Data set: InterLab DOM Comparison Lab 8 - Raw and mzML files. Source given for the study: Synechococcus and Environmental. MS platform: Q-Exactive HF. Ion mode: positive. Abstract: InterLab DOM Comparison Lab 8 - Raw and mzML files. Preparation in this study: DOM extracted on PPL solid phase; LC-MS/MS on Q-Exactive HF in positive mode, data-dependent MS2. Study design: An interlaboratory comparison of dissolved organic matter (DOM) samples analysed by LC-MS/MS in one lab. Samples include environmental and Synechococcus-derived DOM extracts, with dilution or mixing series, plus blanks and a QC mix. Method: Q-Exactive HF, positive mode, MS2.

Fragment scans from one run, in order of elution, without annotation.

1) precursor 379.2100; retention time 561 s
strong (>30%): 379.2098
medium (5-30%): 301.1800 347.1853 287.1642 361.2012 95.0860 107.0859 119.0858 269.1537 329.1756

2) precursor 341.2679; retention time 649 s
strong (>30%): 291.2315 341.2662
medium (5-30%): 263.2368 277.2161 95.0860 121.1013 69.0705 327.2526 135.1168 309.2422

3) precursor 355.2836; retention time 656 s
strong (>30%): 355.2819 305.2473
medium (5-30%): 323.2580 341.2687 95.0860 81.0704 97.1016 109.1015 69.0706 83.0861

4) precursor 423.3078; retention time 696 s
strong (>30%): 423.3075
medium (5-30%): 109.1016 123.1171 361.3084 95.0860 81.0705 83.0862 69.0705 97.1015 373.3113

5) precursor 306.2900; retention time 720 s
strong (>30%): 306.2901
medium (5-30%): 217.1880
weak (<5%): 125.1074 301.6871 123.9667 167.9526 272.8091 105.9960 229.0568 266.1304

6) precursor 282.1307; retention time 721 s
strong (>30%): 282.1309
weak (<5%): 148.9680 160.0892

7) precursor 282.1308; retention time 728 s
strong (>30%): 282.1308
medium (5-30%): 215.2455 215.2587
weak (<5%): 173.0867 157.0472 223.9355 158.0497 83.0864 55.9324 58.0837

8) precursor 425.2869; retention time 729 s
strong (>30%): 425.2868
weak (<5%): 301.6851 138.8651 54.0416 415.1869 206.2600 73.0540

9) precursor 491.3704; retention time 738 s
strong (>30%): 491.3701 214.8732
medium (5-30%): 214.8603
weak (<5%): 243.1592 149.1124 59.0902 130.1097 273.7671 101.0227 94.0033

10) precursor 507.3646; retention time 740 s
strong (>30%): 507.3655
medium (5-30%): 215.2175 215.2308
weak (<5%): 51.0178 60.9848 129.1104

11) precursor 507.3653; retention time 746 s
strong (>30%): 507.3658
medium (5-30%): 214.9313 214.9182
weak (<5%): 465.9479 130.0307 425.2529 64.0514 173.9325 331.8086 199.1973

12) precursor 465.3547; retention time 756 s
strong (>30%): 465.3552
medium (5-30%): 221.0239 221.0358 221.0046
weak (<5%): 220.9846 195.8086 358.7565 188.8823 73.9001 54.0754

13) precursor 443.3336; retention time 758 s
strong (>30%): 443.3339
weak (<5%): 256.2019 112.0490 134.1073 229.7425 85.8747 321.0280 322.3235 156.0657 182.1802

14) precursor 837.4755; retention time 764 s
strong (>30%): 837.4758 583.2516 581.2361
medium (5-30%): 329.0279 270.9863 657.4370 203.2351 370.4146 758.4000 141.9333

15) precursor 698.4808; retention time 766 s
strong (>30%): 698.4815 522.4488
weak (<5%): 559.4832 100.1129 273.2005 93.8745 198.0974 77.0652

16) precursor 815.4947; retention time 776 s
strong (>30%): 589.4794
medium (5-30%): 717.0551 815.4901 717.1348 577.2610 547.7979 790.9255 313.2749 559.6495 158.1252

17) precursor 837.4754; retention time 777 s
strong (>30%): 837.4756 583.2510 581.2346
medium (5-30%): 270.9860 329.0265 299.1967 733.7064 580.0900 414.7010 234.1453

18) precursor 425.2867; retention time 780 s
strong (>30%): 425.2873
medium (5-30%): 221.0123 221.0255
weak (<5%): 124.1128 269.8704 212.8025 389.0605 123.9642 212.1508 269.0838

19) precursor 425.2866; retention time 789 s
strong (>30%): 425.2871
medium (5-30%): 221.0127 221.0258
weak (<5%): 114.1493 65.9370

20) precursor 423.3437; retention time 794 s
strong (>30%): 423.3438
weak (<5%): 372.7970 185.1051 374.3951 251.1614 320.0236 265.9414 176.0644 293.6770 76.0401

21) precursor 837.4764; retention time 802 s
strong (>30%): 837.4754 583.2516 581.2363
medium (5-30%): 329.0276 270.9851 377.8551 301.6816 114.1290 715.7130 756.6096

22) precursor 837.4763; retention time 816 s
strong (>30%): 837.4758 583.2521 581.2339
medium (5-30%): 329.0276 270.9857 232.0108 229.8482 99.8760 470.5375 103.8750

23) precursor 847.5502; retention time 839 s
strong (>30%): 779.5646
medium (5-30%): 221.0007 220.9889 497.3088 220.9691 523.3237 313.2744 220.9488 584.4783 277.2247

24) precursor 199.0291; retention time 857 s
strong (>30%): 125.0026 158.0028 176.0133 106.9923
medium (5-30%): 148.0184 130.0079 199.0293 97.0080
weak (<5%): 134.9726 171.0344

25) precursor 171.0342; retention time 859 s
strong (>30%): 148.0184 130.0079 97.0080 120.0237
medium (5-30%): 171.0344 88.9531 143.0395 89.0714 78.9976
weak (<5%): 106.9635

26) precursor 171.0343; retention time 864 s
strong (>30%): 148.0184 130.0080 97.0080 120.0238
medium (5-30%): 171.0345 88.9531 89.0714 143.0395
weak (<5%): 78.9976 128.9509

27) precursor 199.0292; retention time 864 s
strong (>30%): 125.0026 158.0028 176.0134 106.9923
medium (5-30%): 148.0185 130.0080 97.0080 199.0294 134.9726
weak (<5%): 141.0005

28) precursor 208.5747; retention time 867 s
strong (>30%): 165.0456 57.0706 174.0509
medium (5-30%): 188.0616 137.0144 156.0403 146.0196 197.0669
weak (<5%): 195.9736 147.0349

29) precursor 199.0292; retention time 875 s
strong (>30%): 125.0026 158.0027 176.0133 106.9922
medium (5-30%): 148.0184 141.0004 97.0079 139.0753 134.9725 167.0702

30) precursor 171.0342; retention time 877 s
strong (>30%): 148.0183 130.0079 97.0080
medium (5-30%): 120.0237 88.9530 146.9612 89.0714 128.9508 171.0346 147.9621

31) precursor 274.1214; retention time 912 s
strong (>30%): 251.0735 61.0404
medium (5-30%): 57.0706 260.0785 231.9949 220.9396 242.0683 214.0892 223.0419 250.0053

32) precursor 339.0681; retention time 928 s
strong (>30%): 316.0526 84.9602
medium (5-30%): 288.0574 334.0634 298.0426 306.0681 102.9707 120.9808 261.1129 275.1275

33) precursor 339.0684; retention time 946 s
strong (>30%): 316.0525 84.9603
medium (5-30%): 334.0627 298.0416 288.0576 102.9706 120.9811 306.0683 261.1121
weak (<5%): 321.1331

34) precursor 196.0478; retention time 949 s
strong (>30%): 113.9639 131.9743 57.0706
medium (5-30%): 172.9775 149.9617 125.9642 145.0008 190.9880 119.9510 136.0758

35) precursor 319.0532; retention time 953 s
strong (>30%): 231.9952 250.0054 255.0107
medium (5-30%): 273.0217 213.9838 273.1472 57.0706 287.1265 166.9175 95.0500

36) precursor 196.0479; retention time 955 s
strong (>30%): 113.9639 57.0706 131.9743 172.9775
medium (5-30%): 149.9615 164.0707 72.9378 177.9671 167.9719 90.9482

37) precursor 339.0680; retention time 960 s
strong (>30%): 316.0525 84.9602
medium (5-30%): 288.0569 218.9189 298.0419 334.0627 218.9054 306.0678 102.9706 339.0683

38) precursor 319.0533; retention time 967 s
strong (>30%): 231.9950 250.0057 255.0108
medium (5-30%): 273.0216 296.0702 273.1483 255.1377 185.9191 263.9710 102.1321

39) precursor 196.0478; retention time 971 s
strong (>30%): 113.9639 57.0706 131.9743 172.9775
medium (5-30%): 149.9614 72.9378 164.0706 125.9643 136.0758 167.9724

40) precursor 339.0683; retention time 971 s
strong (>30%): 316.0524 84.9603
medium (5-30%): 334.0629 288.0570 298.0418 220.0301 220.0166 306.0681 102.9706 120.9810

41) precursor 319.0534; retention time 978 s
strong (>30%): 250.0056 231.9949 216.1365 255.0115
medium (5-30%): 273.0211 216.1497 213.9849 157.0054 268.0159 264.0818

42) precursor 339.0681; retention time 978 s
strong (>30%): 316.0524 84.9603
medium (5-30%): 288.0573 334.0630 219.0161 298.0413 102.9706 219.0296 306.0679 120.9811

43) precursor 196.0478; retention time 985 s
strong (>30%): 113.9640 131.9743 57.0706 172.9774
medium (5-30%): 149.9615 164.0705 136.0756 131.9509 90.9481 72.9378

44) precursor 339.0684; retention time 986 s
strong (>30%): 316.0523 84.9603 219.2755
medium (5-30%): 288.0573 334.0627 298.0417 102.9706 306.0679 339.0682 321.1329

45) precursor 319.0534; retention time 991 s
strong (>30%): 231.9950 250.0057 221.1433 255.0108
medium (5-30%): 273.0218 259.1323 301.1430 296.0707 57.0706 212.1026

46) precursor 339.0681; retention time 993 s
strong (>30%): 316.0523 84.9602
medium (5-30%): 219.0236 334.0629 298.0422 288.0568 102.9706 219.0105 306.0678 339.0675

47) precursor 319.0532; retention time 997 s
strong (>30%): 231.9949 250.0056 255.0109 221.1305
medium (5-30%): 273.0215 221.1441 301.1437 296.0699 213.9842 268.0174

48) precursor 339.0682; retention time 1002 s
strong (>30%): 316.0524 84.9602
medium (5-30%): 334.0631 288.0574 298.0424 306.0681 102.9708
weak (<5%): 339.0688 120.9811 270.0475

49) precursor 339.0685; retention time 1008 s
strong (>30%): 316.0524 84.9603 217.9826
medium (5-30%): 288.0576 334.0634 298.0419 102.9707 306.0686 217.9958 120.9811

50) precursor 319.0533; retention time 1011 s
strong (>30%): 231.9949 217.1912 250.0055 255.0111
medium (5-30%): 273.0219 301.1430 213.9844 296.0701 301.6839 259.1330

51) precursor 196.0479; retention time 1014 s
strong (>30%): 113.9640 57.0706 131.9743
medium (5-30%): 172.9775 149.9615 72.9378 143.9748 125.9641 119.9510 167.9718

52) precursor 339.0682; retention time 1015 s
strong (>30%): 316.0526 84.9603
medium (5-30%): 288.0571 334.0635 221.1332 306.0680 298.0424 102.9706 221.1467
weak (<5%): 339.0692
